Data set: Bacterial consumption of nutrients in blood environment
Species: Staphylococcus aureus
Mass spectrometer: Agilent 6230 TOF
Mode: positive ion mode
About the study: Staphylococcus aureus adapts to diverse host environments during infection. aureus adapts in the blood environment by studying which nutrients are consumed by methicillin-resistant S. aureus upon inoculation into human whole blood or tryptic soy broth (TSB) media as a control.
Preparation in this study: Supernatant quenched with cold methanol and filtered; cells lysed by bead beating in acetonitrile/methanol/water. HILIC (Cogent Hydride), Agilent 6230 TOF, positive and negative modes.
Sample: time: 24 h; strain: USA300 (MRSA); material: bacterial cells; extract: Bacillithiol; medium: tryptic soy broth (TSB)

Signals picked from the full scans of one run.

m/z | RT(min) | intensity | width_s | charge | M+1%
451.281 | 0.25 | 7.1e3 | 7 | - | -
351.165 | 0.34 | 6.7e3 | 6 | - | -
341.249 | 0.35 | 9.8e3 | 34 | - | -
419.308 | 0.35 | 6.2e3 | 29 | - | -
355.234 | 0.37 | 7.2e3 | 39 | - | -
381.219 | 0.39 | 9.4e3 | 9 | - | -
319.250 | 0.39 | 7.0e3 | 6 | - | -
422.234 | 0.44 | 7.5e3 | 11 | - | -
136.123 | 0.44 | 6.4e3 | 27 | - | -
284.180 | 0.45 | 9.9e3 | 33 | - | -
307.171 | 0.54 | 6.0e3 | 49 | - | -
341.256 | 0.55 | 9.7e3 | 15 | - | -
381.225 | 0.57 | 9.3e3 | 33 | - | -
520.345 | 0.57 | 9.1e3 | 10 | - | -
271.136 | 0.57 | 6.8e3 | 15 | - | -
436.235 | 0.59 | 5.9e3 | 15 | - | -
521.415 | 0.60 | 9.0e3 | 18 | - | -
394.247 | 0.60 | 8.4e3 | 51 | - | -
459.319 | 0.60 | 7.0e3 | 12 | - | -
394.243 | 0.62 | 7.0e3 | 16 | - | -
273.175 | 0.62 | 6.9e3 | 28 | - | -
297.290 | 0.64 | 9.3e3 | 24 | - | -
437.243 | 0.64 | 6.4e3 | 7 | - | -
490.229 | 0.69 | 1.1e4 | 41 | - | -
178.138 | 0.69 | 6.1e3 | 7 | - | -
295.224 | 0.69 | 6.1e3 | 16 | - | -
466.352 | 0.70 | 7.6e3 | 14 | - | -
458.379 | 0.70 | 7.2e3 | 16 | - | -
538.386 | 0.70 | 6.6e3 | 24 | - | -
195.126 | 0.75 | 8.8e3 | 15 | - | -
426.208 | 0.77 | 7.2e3 | 44 | - | -
479.285 | 0.77 | 6.9e3 | 9 | - | -
218.211 | 0.77 | 6.2e3 | 34 | - | -
377.205 | 0.79 | 9.7e3 | 42 | - | -
400.247 | 0.79 | 6.3e3 | 38 | - | -
361.233 | 0.79 | 6.2e3 | 26 | - | -
469.201 | 0.80 | 6.0e3 | 10 | - | -
151.127 | 0.82 | 9.0e3 | 36 | - | -
578.388 | 0.82 | 7.7e3 | 24 | - | -
402.186 | 0.82 | 6.4e3 | 8 | - | -
284.176 | 0.84 | 9.8e3 | 11 | - | -
436.231 | 0.84 | 6.8e3 | 18 | - | -
209.173 | 0.84 | 6.2e3 | 25 | - | -
604.453 | 0.85 | 5.1e4 | 9 | 1 | 42
576.418 | 0.85 | 1.7e4 | 9 | - | -
812.633 | 0.85 | 1.7e4 | 8 | 1 | 54
632.447 | 0.85 | 1.4e4 | 9 | 1 | 58
756.571 | 0.85 | 1.4e4 | 6 | 1 | 47
823.423 | 0.85 | 1.1e4 | 7 | 1 | 55
519.348 | 0.85 | 1.1e4 | 10 | - | -
595.356 | 0.85 | 8.9e3 | 6 | - | -
538.396 | 0.85 | 6.5e3 | 8 | - | -
437.239 | 0.85 | 5.9e3 | 7 | - | -
476.315 | 0.87 | 4.2e4 | 8 | 1 | 23
548.369 | 0.87 | 4.0e4 | 7 | 1 | 37
961.585 | 0.87 | 3.6e4 | 6 | 1 | 70
516.324 | 0.87 | 2.1e4 | 7 | - | -
598.382 | 0.87 | 2.0e4 | 8 | 1 | 44
538.319 | 0.87 | 1.7e4 | 5 | - | -
497.277 | 0.87 | 1.6e4 | 9 | 1 | 37
668.394 | 0.87 | 1.4e4 | 5 | - | -
555.328 | 0.87 | 1.3e4 | 7 | - | -
607.349 | 0.87 | 1.2e4 | 6 | - | -
509.285 | 0.87 | 1.2e4 | 7 | - | -
588.419 | 0.87 | 1.2e4 | 4 | - | -
824.632 | 0.87 | 1.1e4 | 6 | 1 | 57
610.380 | 0.87 | 1.1e4 | 7 | - | -
561.398 | 0.87 | 1.1e4 | 7 | - | -
519.266 | 0.87 | 1.0e4 | 9 | - | -
973.583 | 0.87 | 9.0e3 | 4 | - | -
713.396 | 0.87 | 7.4e3 | 34 | - | -
550.332 | 0.87 | 7.4e3 | 5 | - | -
458.381 | 0.87 | 7.0e3 | 10 | - | -
567.331 | 0.87 | 6.8e3 | 4 | - | -
487.309 | 0.89 | 4.2e4 | 6 | - | -
616.456 | 0.89 | 2.1e4 | 9 | 1 | 43
560.396 | 0.89 | 1.5e4 | 7 | - | -
768.570 | 0.89 | 9.2e3 | 6 | - | -
176.135 | 0.89 | 8.9e3 | 12 | - | -
644.455 | 0.89 | 7.8e3 | 5 | - | -
779.496 | 0.89 | 6.0e3 | 10 | - | -
532.402 | 0.90 | 6.7e3 | 8 | - | -
280.176 | 0.92 | 8.7e3 | 4 | - | -
283.080 | 0.92 | 6.4e3 | 5 | - | -
363.308 | 0.94 | 7.9e3 | 47 | - | -
532.393 | 0.94 | 6.6e3 | 8 | - | -
209.175 | 0.94 | 6.5e3 | 8 | - | -
754.384 | 0.97 | 5.0e4 | 5 | 1 | 59
696.486 | 0.97 | 4.4e4 | 7 | 1 | 50
696.350 | 0.97 | 4.3e4 | 4 | - | -
695.352 | 0.97 | 4.0e4 | 4 | - | -
670.471 | 0.97 | 3.6e4 | 6 | 1 | 50
697.362 | 0.97 | 3.1e4 | 4 | - | -
679.457 | 0.97 | 2.8e4 | 4 | - | -
702.217 | 0.97 | 2.8e4 | 5 | 1 | 63
776.234 | 0.97 | 2.6e4 | 5 | - | -
660.432 | 0.97 | 2.2e4 | 4 | - | -
628.200 | 0.97 | 2.2e4 | 5 | - | -
654.341 | 0.97 | 2.2e4 | 4 | - | -
777.233 | 0.97 | 2.1e4 | 4 | 1 | 74
